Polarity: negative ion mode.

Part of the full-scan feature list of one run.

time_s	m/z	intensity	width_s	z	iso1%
257	817.011	7.8e1	4	-	-
257	178.841	3.1e1	10	-	-
258	1217.315	3.0e3	4	1	58
258	1272.226	5.2e1	8	-	-
258	116.928	3.4e1	12	-	-
259	623.156	5.4e4	6	1	35
259	771.080	6.8e2	5	-	-
259	769.054	6.1e2	4	-	-
259	768.054	3.7e2	7	-	-
259	763.052	3.4e2	4	-	-
259	725.085	3.0e2	5	-	-
259	765.048	2.9e2	4	-	-
259	1245.305	2.3e2	3	-	-
259	727.090	1.6e2	5	-	-
259	661.137	1.0e2	4	-	-
259	722.083	7.8e1	3	-	-
259	779.061	3.9e1	4	-	-
260	739.203	5.7e2	4	1	35
260	737.188	2.7e2	3	-	-
260	773.083	2.7e2	4	1	36
260	827.010	5.2e1	5	-	-
262	609.140	1.5e4	4	1	18
262	755.033	2.5e2	4	-	-
262	752.031	1.8e2	3	-	-
262	751.035	1.3e2	5	-	-
262	749.033	1.2e2	5	-	-
262	816.985	5.2e1	5	-	-
264	769.211	2.2e2	3	-	-
264	144.897	2.4e1	7	-	-
265	593.144	4.3e3	4	1	34
265	741.076	2.6e2	3	1	34
265	724.206	2.1e2	6	-	-
265	737.036	8.8e1	3	-	-
265	159.894	3.5e1	6	-	-
265	794.983	3.0e1	3	-	-
266	391.158	1.3e2	4	-	-
266	694.076	2.7e1	6	-	-
267	737.188	8.9e1	4	-	-
268	146.897	2.5e1	12	-	-
269	784.154	1.5e3	3	1	38
271	431.188	2.7e2	3	-	-
271	740.215	4.8e1	5	-	-
271	156.891	3.5e1	12	-	-
271	158.892	2.6e1	14	-	-
275	1156.315	1.7e4	3	1	20
275	579.170	3.3e3	4	-	-
275	577.731	2.8e3	3	-	-
275	723.046	7.9e2	5	-	-
275	577.526	7.0e2	3	-	-
275	721.045	6.2e2	5	1	74
275	431.095	5.8e2	3	-	-
275	720.046	5.0e2	5	-	-
275	661.122	4.8e2	4	-	-
275	613.135	4.3e2	4	-	-
275	717.046	4.0e2	6	1	47
275	640.153	3.6e2	3	-	-
275	1285.199	2.4e2	3	-	-
275	615.138	1.4e2	3	-	-
275	695.093	1.3e2	7	-	-
275	678.086	1.1e2	7	-	-
275	749.041	8.1e1	6	-	-
275	116.928	3.7e1	18	-	-
276	577.150	8.5e4	4	1	31
276	1171.308	5.2e2	4	-	-
276	681.081	2.9e2	6	-	-
276	680.088	1.9e2	5	-	-
276	726.068	1.8e2	5	-	-
276	676.077	1.8e2	7	-	-
276	579.688	7.5e1	6	-	-
276	736.050	7.0e1	6	-	-
276	733.036	6.2e1	8	-	-
276	728.087	5.5e1	7	-	-
278	593.147	3.3e3	6	-	-
278	595.159	3.1e2	4	-	-
278	672.073	9.1e1	5	-	-
278	735.037	4.5e1	6	-	-
278	822.982	3.3e1	9	-	-
278	178.845	2.5e1	8	-	-
280	608.167	8.7e3	4	-	-
280	755.087	9.4e2	3	-	-
280	753.054	5.1e2	6	1	36
280	757.089	4.0e2	3	1	35
280	751.053	3.9e2	6	-	-
280	709.092	3.7e2	3	1	32
280	707.086	3.0e2	3	-	-
280	461.102	2.9e2	3	-	-
280	749.057	2.2e2	3	-	-
280	748.072	1.5e2	3	-	-
280	660.078	1.2e2	4	-	-
280	645.142	7.4e1	8	-	-
280	857.002	6.3e1	4	-	-
280	746.066	2.6e1	5	-	-
281	463.084	7.8e2	4	-	-
281	963.272	1.1e2	8	-	-
281	643.134	1.1e2	6	-	-
283	122.970	4.1e1	9	-	-
283	679.070	3.9e1	5	-	-
285	1045.391	3.4e1	4	-	-
287	185.118	5.7e1	4	-	-
289	768.159	2.7e2	4	-	-
